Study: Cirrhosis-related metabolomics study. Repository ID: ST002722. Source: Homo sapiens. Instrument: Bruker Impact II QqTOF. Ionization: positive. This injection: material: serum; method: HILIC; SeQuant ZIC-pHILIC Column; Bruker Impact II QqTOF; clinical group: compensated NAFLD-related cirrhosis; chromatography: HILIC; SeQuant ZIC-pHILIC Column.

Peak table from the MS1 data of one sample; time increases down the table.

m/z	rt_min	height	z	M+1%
104.075	28.65	5.1e2	-	-
149.028	28.66	5.8e2	-	-
433.246	28.66	5.0e2	-	-
522.955	28.66	4.1e2	-	-
329.219	28.70	6.2e2	-	-
107.971	28.70	4.8e2	-	-
437.274	28.71	6.9e2	-	-
452.285	28.72	1.2e3	-	-
79.079	28.73	5.9e2	-	-
250.184	28.78	4.2e2	-	-
294.957	28.78	7.4e2	-	-
497.355	28.78	5.7e2	-	-
121.128	28.79	7.0e2	-	-
72.085	28.79	5.6e2	-	-
476.288	28.80	6.8e2	-	-
433.240	28.81	5.5e2	-	-
111.060	28.81	4.3e2	-	-
522.961	28.83	4.8e2	-	-
112.969	28.87	7.3e2	-	-
387.948	28.87	7.0e2	-	-
164.976	28.88	1.6e3	-	-
428.287	28.90	8.8e2	-	-
149.029	28.91	5.9e2	-	-
459.257	28.95	7.8e2	-	-
200.171	28.95	5.1e2	-	-
151.102	28.95	4.6e2	-	-
166.972	28.95	6.5e2	-	-
116.076	28.95	5.8e2	-	-
432.247	28.97	9.4e2	-	-
268.021	29.01	4.9e2	-	-
250.184	29.01	4.0e2	-	-
311.208	29.04	1.3e3	-	-
473.965	29.04	1.5e3	-	-
497.353	29.04	6.1e2	-	-
437.273	29.06	5.0e2	-	-
200.170	29.06	4.1e2	-	-
90.059	29.11	6.0e2	-	-
246.211	29.12	8.5e2	-	-
454.301	29.12	5.9e2	-	-
428.284	29.13	8.3e2	-	-
86.100	29.18	7.9e2	-	-
452.287	29.19	1.3e3	-	-
459.259	29.21	7.3e2	-	-
329.217	29.23	5.0e2	-	-
136.067	29.23	4.5e2	-	-
403.103	29.25	4.9e2	-	-
72.084	29.25	7.1e2	-	-
122.086	29.25	7.0e2	-	-
457.241	29.25	5.7e2	-	-
476.282	29.25	5.2e2	-	-
417.249	29.27	6.8e2	-	-
103.116	29.27	6.3e2	-	-
122.101	29.27	6.7e2	-	-
313.150	29.28	8.8e2	-	-
104.075	29.28	7.1e2	-	-
497.351	29.28	5.9e2	-	-
433.244	29.28	7.3e2	-	-
663.464	29.30	7.5e2	-	-
200.172	29.31	5.8e2	-	-
454.299	29.31	4.8e2	-	-
86.100	29.32	7.2e2	-	-
628.379	29.32	3.9e2	-	-
315.239	29.34	1.4e3	-	-
415.220	29.34	1.3e3	-	-
339.351	29.34	4.4e2	-	-
84.084	29.36	4.1e2	-	-
231.095	29.38	5.4e2	-	-
311.207	29.39	1.1e3	-	-
294.958	29.39	1.0e3	-	-
428.280	29.41	7.9e2	-	-
411.256	29.41	6.0e2	-	-
452.282	29.41	7.1e2	-	-
200.171	29.41	5.9e2	-	-
437.270	29.42	4.7e2	-	-
229.205	29.43	6.9e2	-	-
122.101	29.43	6.5e2	-	-
149.029	29.44	6.5e2	-	-
433.243	29.44	5.6e2	-	-
103.116	29.48	9.4e2	-	-
476.286	29.49	5.3e2	-	-
428.285	29.52	7.4e2	-	-
111.060	29.52	4.9e2	-	-
147.118	29.58	5.3e2	-	-
272.976	29.58	2.1e3	-	-
125.076	29.59	8.0e2	-	-
391.293	29.60	3.7e2	-	-
107.971	29.60	7.4e2	-	-
497.347	29.60	7.1e2	-	-
144.108	29.60	4.5e2	-	-
205.091	29.61	5.1e2	-	-
452.289	29.63	9.6e2	-	-
339.354	29.63	5.3e2	-	-
122.086	29.65	7.5e2	-	-
411.258	29.65	5.5e2	-	-
283.269	29.65	4.2e2	-	-
117.107	29.66	5.5e2	-	-
420.337	29.66	4.1e2	-	-
329.217	29.67	5.2e2	-	-
89.064	29.67	3.6e2	-	-
417.249	29.68	5.9e2	-	-
